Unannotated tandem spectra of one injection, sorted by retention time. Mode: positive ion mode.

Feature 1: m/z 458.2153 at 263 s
130.066: 11
136.074: 9
161.058: 16
164.068: 12
245.092: 11
273.093: 10
277.087: 11
278.089: 10
305.118: 10
332.099: 16
337.104: 11
366.117: 11
369.132: 22
370.141: 13
381.135: 100
382.134: 12
399.142: 26
458.212: 11

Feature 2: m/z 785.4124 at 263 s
110.071: 9
120.082: 12
139.036: 8
168.079: 8
180.050: 10
187.104: 8
208.086: 9
213.120: 9
223.105: 8
240.147: 8
244.092: 8
367.229: 9
391.203: 8
426.246: 9
440.206: 10
511.158: 9
569.289: 8
785.413: 100

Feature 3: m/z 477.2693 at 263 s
120.080: 23
137.064: 17
147.044: 16
171.071: 20
180.100: 22
185.168: 16
205.096: 18
206.081: 100
223.068: 17
223.108: 57
241.128: 16
290.182: 17
291.168: 32
301.149: 16
307.130: 36
319.166: 20
333.054: 21
336.190: 34

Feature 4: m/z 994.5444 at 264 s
116.072: 12
126.056: 10
139.043: 12
193.041: 9
269.127: 10
324.227: 11
374.200: 10
468.218: 9
476.250: 10
508.229: 12
574.272: 9
671.322: 17
672.320: 14
751.377: 10
768.374: 100
769.376: 57
770.383: 14
994.545: 18

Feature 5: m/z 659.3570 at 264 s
131.082: 11
147.076: 13
157.060: 29
157.098: 16
175.072: 25
185.089: 11
226.155: 43
228.097: 66
229.154: 100
230.156: 17
246.108: 18
268.126: 10
288.123: 11
313.185: 10
333.139: 23
473.296: 10
592.356: 11
610.357: 13

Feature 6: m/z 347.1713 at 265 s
136.059: 5
146.062: 7
150.058: 5
166.081: 5
180.100: 5
203.122: 4
215.115: 6
232.118: 5
235.124: 5
243.088: 100
244.091: 19
256.104: 4
257.102: 7
260.149: 10
283.112: 5
288.121: 50
289.123: 8
291.072: 5

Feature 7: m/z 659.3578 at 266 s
129.102: 11
147.077: 19
157.061: 33
159.076: 11
175.071: 25
226.155: 45
228.098: 47
229.154: 100
230.157: 16
246.108: 21
313.185: 12
315.132: 11
325.222: 14
333.139: 11
376.222: 15
412.252: 11
472.293: 12
493.288: 11

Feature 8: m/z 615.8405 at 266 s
129.100: 12
131.080: 35
157.096: 18
159.077: 37
185.093: 13
217.139: 8
226.155: 33
227.157: 8
229.155: 100
230.158: 9
246.110: 17
250.123: 10
268.130: 18
313.188: 11
325.219: 13
376.224: 17
493.286: 10
493.793: 9

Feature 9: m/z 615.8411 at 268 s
116.070: 11
129.101: 23
131.082: 62
153.102: 10
159.075: 30
171.112: 17
226.155: 33
229.101: 11
229.154: 100
230.159: 23
246.111: 12
268.128: 16
279.127: 12
325.225: 20
328.168: 18
376.221: 12
394.234: 10
493.288: 17

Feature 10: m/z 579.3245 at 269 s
120.079: 25
166.086: 22
180.102: 17
185.094: 16
197.127: 26
215.140: 100
230.111: 13
240.093: 13
243.135: 39
244.130: 12
256.129: 25
272.161: 12
296.202: 14
327.177: 13
342.200: 18
369.214: 26
387.226: 18
438.234: 18

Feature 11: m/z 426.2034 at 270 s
285.123: 13
286.125: 3
303.135: 100
304.137: 18

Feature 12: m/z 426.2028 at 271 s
140.069: 4
285.123: 12
303.135: 100
304.137: 14
305.140: 3

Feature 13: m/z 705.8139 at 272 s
91.058: 19
120.082: 34
130.088: 19
136.076: 75
165.053: 37
175.088: 21
182.082: 58
201.123: 19
217.132: 20
234.124: 100
260.090: 20
260.132: 23
262.120: 30
295.163: 26
300.135: 21
331.125: 20
359.169: 23
525.224: 25

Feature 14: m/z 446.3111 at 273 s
116.072: 14
121.100: 15
125.059: 22
144.103: 25
156.076: 13
159.114: 13
167.106: 15
175.110: 14
180.104: 14
182.065: 16
199.101: 13
203.110: 16
220.132: 18
251.094: 13
303.053: 16
369.218: 23
391.194: 13
446.311: 100

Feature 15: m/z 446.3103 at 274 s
121.102: 27
124.076: 47
125.057: 19
128.108: 19
130.086: 21
166.089: 24
167.111: 20
173.101: 21
180.100: 65
181.107: 28
182.063: 77
183.112: 29
187.107: 33
197.126: 26
256.137: 31
258.107: 19
369.217: 32
446.309: 100

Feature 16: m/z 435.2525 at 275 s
130.086: 21
136.075: 25
138.032: 22
144.102: 19
153.128: 40
159.095: 21
171.138: 33
178.045: 18
180.054: 19
180.102: 35
182.084: 22
188.104: 21
255.157: 100
300.068: 20
314.230: 23
354.177: 20
419.232: 27
435.250: 100

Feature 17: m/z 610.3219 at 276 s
124.115: 30
136.078: 35
146.068: 30
155.082: 58
166.085: 29
180.095: 31
197.130: 41
215.140: 100
226.153: 87
237.139: 29
243.131: 36
254.153: 46
299.144: 27
313.088: 26
341.185: 38
342.188: 26
369.177: 85
370.175: 31

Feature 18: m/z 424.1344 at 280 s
110.072: 4
122.058: 3
138.053: 4
164.069: 4
183.114: 4
187.106: 4
208.096: 4
244.118: 5
248.063: 4
257.126: 4
279.026: 10
285.122: 15
298.121: 3
303.133: 100
325.029: 5
368.073: 6
369.073: 3
377.148: 4

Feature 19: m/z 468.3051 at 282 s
105.072: 9
110.071: 59
111.073: 11
124.075: 9
125.096: 9
130.065: 11
147.043: 9
152.072: 10
156.076: 100
157.078: 13
180.050: 12
181.056: 9
182.060: 12
199.019: 11
199.147: 9
204.063: 9
466.290: 10
468.307: 21

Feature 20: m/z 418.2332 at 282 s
124.077: 21
159.088: 16
166.085: 27
168.104: 16
180.102: 43
193.096: 83
205.095: 17
220.133: 27
221.131: 15
232.131: 34
249.159: 52
275.135: 16
276.145: 16
293.150: 100
294.156: 85
295.160: 24
299.138: 15
309.086: 18

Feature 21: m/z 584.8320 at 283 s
140.107: 34
141.103: 35
163.070: 33
167.068: 40
177.113: 48
180.100: 50
183.113: 52
195.115: 40
200.138: 100
212.105: 79
228.134: 53
279.136: 40
333.169: 33
345.163: 33
380.160: 37
464.182: 44
496.172: 37
583.301: 41

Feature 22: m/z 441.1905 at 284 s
168.081: 10
179.058: 10
180.068: 9
180.102: 15
188.036: 10
195.091: 100
196.094: 20
197.108: 17
216.064: 17
244.082: 61
245.088: 14
247.105: 16
248.115: 9
285.122: 31
299.133: 10
311.157: 16
316.119: 8
441.192: 55

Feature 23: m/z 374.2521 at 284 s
109.100: 32
114.057: 26
124.075: 37
127.112: 27
133.100: 26
135.116: 44
144.104: 34
153.053: 25
166.087: 28
178.052: 23
180.099: 33
188.081: 24
191.069: 23
232.128: 23
357.224: 37
372.212: 25
372.253: 23
374.252: 100

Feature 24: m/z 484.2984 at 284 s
110.071: 40
120.082: 20
136.114: 12
147.100: 14
155.109: 17
156.075: 70
166.086: 30
194.113: 18
230.126: 12
259.072: 12
287.153: 13
302.101: 17
343.168: 18
361.111: 16
438.293: 47
468.262: 17
482.281: 22
484.298: 100

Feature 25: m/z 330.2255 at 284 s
107.085: 37
109.101: 100
130.066: 17
141.128: 31
144.102: 25
145.051: 22
168.075: 30
180.101: 19
182.059: 16
185.132: 19
198.090: 16
199.110: 18
217.134: 21
227.080: 20
243.117: 17
271.144: 17
274.056: 21
330.226: 88

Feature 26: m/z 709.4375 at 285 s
108.044: 5
110.071: 4
116.070: 5
129.099: 5
136.075: 5
138.055: 7
170.027: 9
243.137: 6
247.142: 5
299.138: 4
354.071: 100
355.073: 24
356.070: 14
457.230: 6
655.405: 4
673.416: 6
691.429: 15
709.435: 42

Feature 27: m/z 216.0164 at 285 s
133.038: 3
134.047: 4
137.016: 26
138.023: 9
139.014: 3
165.011: 42
166.019: 100
167.021: 9
168.015: 4
216.014: 25

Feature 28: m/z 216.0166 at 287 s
134.047: 9
137.016: 32
138.021: 5
165.011: 40
166.019: 100
167.022: 15
168.014: 5
216.016: 36

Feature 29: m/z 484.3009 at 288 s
110.071: 37
120.080: 8
136.075: 7
156.077: 28
157.077: 6
157.101: 7
159.091: 7
180.098: 11
182.096: 6
187.083: 6
302.103: 8
420.285: 10
438.296: 35
439.300: 7
440.308: 8
466.289: 9
482.284: 7
484.301: 100

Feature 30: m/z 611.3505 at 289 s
133.085: 100
136.075: 45
155.077: 57
159.089: 49
166.086: 51
167.093: 45
180.100: 47
181.055: 67
182.065: 55
186.071: 56
195.119: 46
239.147: 44
252.125: 49
283.171: 42
301.151: 42
400.222: 44
609.282: 74
609.345: 66

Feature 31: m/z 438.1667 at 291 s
108.055: 4
120.081: 5
148.076: 15
149.083: 7
150.091: 9
165.011: 3
215.009: 9
216.016: 9
217.025: 8
255.060: 7
296.085: 9
323.064: 4
347.066: 25
348.071: 6
364.093: 100
365.095: 17
366.094: 6
382.104: 9

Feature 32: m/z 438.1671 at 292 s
124.074: 8
130.072: 8
148.076: 13
149.082: 12
156.078: 8
159.118: 8
180.099: 8
181.103: 10
215.012: 14
216.016: 18
229.133: 11
297.064: 8
301.153: 12
347.065: 31
364.093: 100
365.093: 18
366.087: 9
382.106: 13

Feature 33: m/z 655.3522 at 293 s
133.085: 16
136.075: 24
166.086: 12
177.115: 13
196.093: 14
269.127: 13
280.154: 11
299.144: 13
302.118: 11
332.177: 19
437.230: 15
481.259: 12
531.213: 11
569.308: 12
652.339: 38
652.842: 31
653.349: 25
655.349: 100

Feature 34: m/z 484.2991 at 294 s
110.071: 23
116.066: 10
147.115: 17
156.075: 15
171.116: 10
243.087: 75
244.091: 47
253.132: 10
263.143: 10
293.203: 11
337.122: 10
378.151: 84
379.157: 23
420.287: 16
438.297: 16
439.296: 11
466.287: 35
484.298: 100

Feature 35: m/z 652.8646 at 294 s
116.071: 42
133.088: 100
159.106: 36
177.113: 37
195.112: 40
217.095: 36
255.114: 38
261.128: 53
287.151: 45
301.131: 36
303.103: 40
305.156: 53
308.110: 41
345.138: 36
393.207: 79
437.237: 47
525.283: 53
650.413: 55

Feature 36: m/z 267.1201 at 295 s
91.053: 19
105.064: 14
107.086: 26
119.046: 16
121.063: 16
135.115: 15
147.043: 38
149.095: 34
151.037: 32
161.097: 14
162.998: 14
165.053: 100
166.056: 21
169.102: 14
185.095: 16
189.088: 52
203.103: 51
207.099: 37

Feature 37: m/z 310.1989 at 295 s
105.068: 18
121.061: 22
123.116: 40
131.084: 41
144.100: 48
148.111: 20
149.094: 56
151.108: 21
153.099: 29
157.065: 21
163.110: 21
167.105: 100
170.166: 19
177.128: 17
224.118: 23
251.124: 43
253.140: 29
310.198: 26

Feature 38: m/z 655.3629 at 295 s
128.071: 30
133.085: 100
171.116: 28
177.111: 43
199.114: 26
201.117: 26
204.090: 25
211.144: 29
221.136: 36
243.123: 30
283.105: 27
331.161: 31
349.179: 26
420.145: 29
437.234: 38
457.202: 26
652.342: 36
652.829: 28

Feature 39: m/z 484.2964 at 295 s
110.070: 14
127.074: 12
139.089: 11
140.080: 12
180.048: 13
180.102: 12
182.065: 13
194.107: 12
243.085: 100
244.091: 40
301.152: 14
345.149: 13
378.149: 67
379.152: 13
420.278: 16
438.293: 21
466.285: 34
484.298: 70

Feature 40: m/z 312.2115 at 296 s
108.043: 9
120.078: 10
123.114: 100
124.119: 15
131.082: 11
144.102: 22
151.111: 28
152.114: 16
154.053: 9
157.044: 10
167.105: 15
252.133: 10
253.139: 53
254.144: 12
269.100: 9
271.116: 30
310.195: 15
312.211: 58

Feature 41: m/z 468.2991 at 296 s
95.085: 4
110.069: 68
111.072: 7
145.100: 7
147.111: 3
155.086: 3
156.074: 100
157.075: 8
251.172: 3
271.144: 4
271.201: 3
285.155: 5
343.161: 3
344.166: 24
345.168: 11
379.290: 4
466.279: 5
468.298: 51

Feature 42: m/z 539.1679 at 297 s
107.047: 100
229.046: 36
247.058: 35
271.054: 42
301.064: 38
313.065: 48
353.094: 57
365.098: 33
377.096: 51
381.091: 31
383.108: 60
395.112: 32
401.114: 33
407.104: 50
419.106: 39
437.113: 62
483.351: 38
485.140: 35

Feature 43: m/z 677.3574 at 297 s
117.065: 15
133.085: 16
136.073: 13
153.015: 13
166.087: 26
265.164: 9
287.142: 14
302.141: 10
349.177: 15
354.212: 10
387.140: 9
393.202: 15
569.308: 10
674.344: 36
674.850: 26
675.347: 12
675.841: 15
677.354: 100

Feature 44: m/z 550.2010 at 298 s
130.063: 3
155.058: 24
197.103: 46
198.105: 6
229.091: 5
240.143: 6
311.063: 8
351.080: 4
352.087: 2
354.104: 8
355.112: 2
397.194: 16
398.197: 6
399.209: 6
425.187: 10
443.198: 20
444.201: 7
550.201: 100

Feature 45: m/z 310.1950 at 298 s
91.050: 18
105.067: 48
107.046: 24
107.084: 25
119.081: 28
123.113: 73
144.099: 42
149.094: 36
155.055: 21
157.047: 75
165.089: 21
167.102: 29
180.096: 18
194.108: 18
216.120: 20
251.125: 53
253.137: 27
310.196: 100

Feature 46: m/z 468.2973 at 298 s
110.069: 36
111.075: 4
156.074: 61
269.184: 4
270.130: 5
271.137: 5
272.142: 4
283.136: 4
285.153: 27
286.157: 4
343.157: 16
344.166: 100
345.169: 19
466.282: 5
468.297: 23

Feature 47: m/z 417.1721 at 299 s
107.047: 49
107.081: 5
108.052: 8
130.063: 46
146.058: 16
158.054: 5
159.088: 9
170.057: 9
180.100: 9
188.066: 100
189.070: 23
197.104: 5
200.063: 8
205.097: 10
220.126: 8
234.087: 11
294.106: 33
295.111: 10

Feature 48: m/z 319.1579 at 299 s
106.064: 10
120.079: 6
124.072: 13
132.078: 6
134.057: 26
135.064: 10
136.073: 10
148.073: 100
149.079: 16
150.085: 10
166.083: 70
167.083: 8
176.067: 29
194.077: 58
195.076: 6
259.133: 6
290.067: 6
307.069: 10

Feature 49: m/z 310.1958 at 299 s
93.069: 22
105.066: 57
111.041: 25
123.114: 26
129.076: 23
131.084: 36
144.099: 96
147.078: 60
148.080: 19
149.093: 53
157.047: 83
165.090: 21
167.105: 37
168.108: 19
251.122: 83
253.137: 28
266.017: 20
310.194: 100

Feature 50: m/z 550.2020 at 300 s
120.077: 6
155.056: 13
156.059: 4
159.092: 4
195.085: 6
197.103: 50
240.145: 8
311.062: 8
351.080: 7
354.104: 17
397.193: 18
398.197: 6
399.211: 6
425.189: 8
443.199: 22
444.204: 9
548.189: 4
550.200: 100

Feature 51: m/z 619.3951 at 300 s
116.068: 9
166.094: 19
229.125: 81
331.945: 8
393.960: 14
455.979: 8
475.984: 10
477.980: 16
539.997: 42
558.005: 15
565.363: 47
566.367: 20
583.373: 60
584.377: 25
585.377: 7
601.383: 55
602.385: 18
619.394: 100

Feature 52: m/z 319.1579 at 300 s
148.072: 30
149.077: 5
166.083: 16
176.069: 8
194.076: 11
198.055: 5
223.062: 5
228.073: 5
235.061: 5
236.062: 6
250.072: 10
255.095: 8
256.066: 31
257.075: 5
278.067: 8
279.076: 5
290.068: 48
307.070: 100

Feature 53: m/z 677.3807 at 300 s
133.082: 100
136.075: 23
147.083: 24
155.068: 28
166.084: 26
177.108: 37
180.096: 23
191.063: 27
207.064: 27
220.125: 21
305.152: 29
308.167: 22
322.166: 21
406.165: 22
462.243: 21
481.254: 21
563.238: 22
674.843: 28

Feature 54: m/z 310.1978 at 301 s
91.054: 19
93.074: 24
105.070: 65
106.070: 21
107.047: 23
121.098: 48
129.076: 20
131.086: 63
144.101: 95
147.077: 39
149.092: 65
150.047: 21
157.047: 100
167.108: 26
176.131: 22
251.125: 60
263.096: 24
310.196: 96

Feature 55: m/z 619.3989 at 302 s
125.991: 14
229.126: 64
331.947: 14
393.964: 38
413.972: 16
415.966: 17
455.984: 26
475.988: 30
477.983: 30
540.000: 100
540.995: 18
558.011: 42
565.368: 31
566.371: 22
583.377: 42
584.376: 14
601.393: 35
619.397: 79

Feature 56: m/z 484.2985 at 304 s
110.071: 40
145.098: 7
156.075: 46
157.076: 8
167.064: 7
173.130: 6
180.047: 8
193.121: 10
211.132: 11
243.091: 8
269.186: 7
302.102: 6
345.145: 8
438.291: 25
439.289: 6
440.304: 6
466.285: 7
484.300: 100

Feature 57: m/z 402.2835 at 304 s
93.070: 6
107.086: 7
109.101: 9
113.097: 7
121.099: 9
135.079: 8
139.110: 19
144.101: 16
149.097: 7
157.050: 6
163.147: 11
177.163: 9
195.175: 7
205.155: 16
223.167: 12
225.113: 8
400.265: 6
402.282: 100

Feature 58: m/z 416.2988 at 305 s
95.088: 20
107.051: 25
107.084: 20
109.101: 28
124.077: 22
130.067: 22
133.099: 24
135.116: 38
144.101: 20
145.101: 33
159.113: 30
180.049: 24
188.070: 21
197.106: 28
235.125: 20
240.149: 25
294.133: 53
416.298: 100

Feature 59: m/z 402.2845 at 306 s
95.088: 16
98.099: 20
121.100: 27
131.086: 18
135.081: 22
138.037: 27
144.080: 40
144.100: 32
149.134: 16
159.091: 26
161.135: 35
163.148: 23
165.092: 17
205.158: 34
222.031: 18
300.143: 19
400.218: 21
402.285: 100

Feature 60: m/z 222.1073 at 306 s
116.048: 4
128.050: 5
130.066: 4
131.049: 4
131.068: 5
132.041: 5
155.061: 100
156.064: 11
158.059: 4
159.066: 5
160.074: 13
168.067: 3
169.074: 8
197.106: 13
198.112: 4
201.102: 29
202.105: 9
203.116: 5

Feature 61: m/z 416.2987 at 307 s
105.070: 28
107.050: 43
135.118: 40
142.123: 30
144.104: 31
145.100: 28
159.119: 47
167.101: 32
175.122: 28
177.168: 49
182.063: 33
188.072: 33
197.106: 31
201.161: 30
294.136: 71
295.141: 28
351.164: 28
416.301: 100

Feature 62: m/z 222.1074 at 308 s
119.052: 7
128.051: 6
130.061: 7
140.043: 5
143.066: 7
144.077: 5
145.067: 9
153.045: 7
155.060: 100
156.065: 6
159.069: 9
160.077: 12
169.076: 14
170.077: 7
172.076: 8
197.106: 15
201.100: 27
202.103: 6

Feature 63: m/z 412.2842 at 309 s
173.129: 10
213.163: 11
225.098: 17
226.107: 35
233.118: 100
239.117: 27
240.126: 60
247.109: 14
253.135: 11
254.123: 100
261.130: 17
275.127: 51
281.129: 23
282.130: 13
294.134: 14
299.138: 45
300.144: 10
337.250: 11

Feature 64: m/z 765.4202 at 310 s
129.102: 11
133.086: 67
155.071: 16
177.113: 17
185.092: 12
199.092: 11
287.144: 12
303.170: 14
305.158: 15
309.157: 13
374.165: 11
393.208: 18
442.224: 18
448.221: 15
569.317: 12
713.295: 11
762.410: 19
765.416: 100

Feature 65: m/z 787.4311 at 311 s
116.070: 11
120.080: 12
133.085: 36
200.096: 10
221.131: 13
300.147: 11
349.179: 11
437.234: 19
442.225: 13
468.203: 13
481.255: 14
500.214: 15
525.283: 14
527.098: 12
565.623: 11
784.419: 18
785.432: 26
787.424: 100

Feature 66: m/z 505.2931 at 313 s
107.085: 10
119.086: 14
121.101: 10
130.086: 12
144.098: 15
163.146: 10
169.101: 10
177.163: 13
187.149: 11
199.115: 10
284.172: 14
289.159: 10
307.189: 76
308.190: 13
353.249: 13
446.218: 10
502.234: 18
505.293: 100

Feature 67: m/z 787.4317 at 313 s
129.099: 29
133.086: 100
144.102: 23
155.065: 25
177.110: 45
180.102: 22
201.128: 26
227.126: 22
229.151: 22
243.123: 21
244.134: 22
264.054: 30
349.181: 34
378.152: 33
379.145: 22
442.220: 26
785.382: 22
787.429: 82

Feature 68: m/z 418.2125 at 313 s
124.076: 10
130.067: 12
145.098: 11
162.114: 10
180.100: 14
181.049: 10
191.072: 18
206.075: 13
223.056: 10
229.138: 11
232.113: 12
239.135: 12
245.188: 10
294.135: 100
295.139: 40
301.158: 11
343.163: 13
343.210: 12

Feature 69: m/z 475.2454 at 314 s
122.025: 14
123.116: 12
130.086: 13
131.087: 13
133.098: 10
144.102: 20
151.112: 26
162.114: 13
164.038: 22
166.084: 10
169.122: 19
203.108: 11
253.142: 72
254.144: 16
298.200: 11
313.228: 10
355.267: 13
475.247: 100

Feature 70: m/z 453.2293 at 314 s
119.086: 27
121.100: 21
145.101: 21
147.118: 45
149.096: 20
157.102: 19
159.117: 37
169.102: 30
173.131: 27
185.133: 29
187.151: 23
211.146: 47
213.165: 37
221.153: 30
245.152: 20
247.168: 52
355.262: 100
356.268: 34

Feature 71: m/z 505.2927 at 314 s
121.101: 30
130.087: 24
133.102: 16
135.115: 18
145.053: 18
145.099: 26
162.094: 18
162.112: 18
163.145: 17
204.124: 17
257.128: 17
302.156: 16
307.189: 37
355.258: 28
502.241: 22
503.238: 17
503.270: 16
505.294: 100

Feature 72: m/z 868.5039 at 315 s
124.077: 1
129.100: 1
147.065: 1
159.095: 1
166.083: 1
180.099: 1
240.095: 1
299.141: 1
310.096: 1
327.147: 1
361.134: 1
369.095: 1
398.351: 1
440.166: 1
448.236: 1
525.287: 1
583.313: 1
868.504: 100

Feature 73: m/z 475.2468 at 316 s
122.026: 25
130.050: 43
130.087: 19
144.101: 37
151.111: 30
162.111: 20
164.035: 33
169.121: 32
180.101: 22
187.144: 20
253.145: 71
254.146: 20
256.151: 30
331.166: 20
443.331: 31
459.359: 63
460.359: 25
475.246: 100

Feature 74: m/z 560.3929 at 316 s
107.046: 4
111.078: 5
123.124: 4
133.088: 5
150.091: 4
153.100: 7
162.115: 5
170.092: 5
175.123: 6
210.133: 5
215.112: 5
227.078: 4
241.090: 5
263.139: 5
299.137: 6
525.314: 4
558.359: 7
560.393: 100

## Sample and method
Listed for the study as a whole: Homo sapiens, Rattus norvegicus
Instrument: maXis
Preparation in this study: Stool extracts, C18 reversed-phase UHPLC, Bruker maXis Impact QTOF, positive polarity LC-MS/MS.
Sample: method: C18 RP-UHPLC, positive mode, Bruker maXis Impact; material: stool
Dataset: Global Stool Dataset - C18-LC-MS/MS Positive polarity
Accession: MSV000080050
